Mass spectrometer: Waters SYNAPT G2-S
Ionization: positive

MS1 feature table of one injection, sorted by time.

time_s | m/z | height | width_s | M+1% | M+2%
320 | 71.048 | 4.9e2 | 5 | - | -
322 | 835.210 | 4.0e2 | 5 | - | -
322 | 447.122 | 3.6e2 | 9 | - | -
322 | 835.231 | 5.5e2 | 6 | 67 | -
322 | 1057.282 | 4.3e2 | 6 | - | -
322 | 253.027 | 3.9e2 | 7 | - | -
324 | 1024.266 | 4.1e2 | 5 | - | -
325 | 93.000 | 4.1e2 | 5 | - | -
325 | 173.060 | 3.7e2 | 3 | - | -
325 | 710.192 | 4.2e2 | 4 | - | -
325 | 455.111 | 5.7e2 | 1 | - | -
325 | 801.228 | 7.4e2 | 5 | - | -
325 | 265.045 | 5.6e2 | 1 | - | -
325 | 538.152 | 4.6e2 | 7 | - | -
326 | 258.275 | 4.2e2 | 10 | - | -
326 | 1129.296 | 6.3e2 | 12 | 82 | -
326 | 751.216 | 4.3e2 | 10 | - | -
326 | 983.263 | 6.7e2 | 2 | - | -
327 | 1096.290 | 4.9e2 | 3 | - | -
328 | 133.030 | 3.9e2 | 3 | - | -
329 | 1131.290 | 5.1e2 | 5 | - | -
329 | 133.029 | 5.7e2 | 3 | - | -
329 | 361.087 | 5.6e2 | 6 | 23 | -
329 | 1096.301 | 8.7e2 | 7 | - | -
329 | 910.236 | 6.2e2 | 11 | - | -
329 | 1171.314 | 7.3e2 | 3 | - | -
329 | 800.234 | 6.0e2 | 6 | - | -
329 | 163.038 | 4.4e2 | 1 | - | -
329 | 1098.310 | 4.9e2 | 4 | - | -
329 | 687.179 | 4.3e2 | 1 | - | -
330 | 141.034 | 8.3e2 | 12 | - | -
330 | 1098.298 | 7.0e2 | 6 | - | -
330 | 113.004 | 5.8e2 | 3 | - | -
330 | 1024.293 | 5.4e2 | 1 | - | -
330 | 611.164 | 5.8e2 | 3 | - | -
330 | 688.188 | 4.9e2 | 4 | - | -
330 | 876.244 | 7.9e2 | 4 | - | -
330 | 835.210 | 5.4e2 | 6 | - | -
330 | 1131.280 | 4.9e2 | 3 | - | -
332 | 550.619 | 4.9e2 | 5 | 47 | -
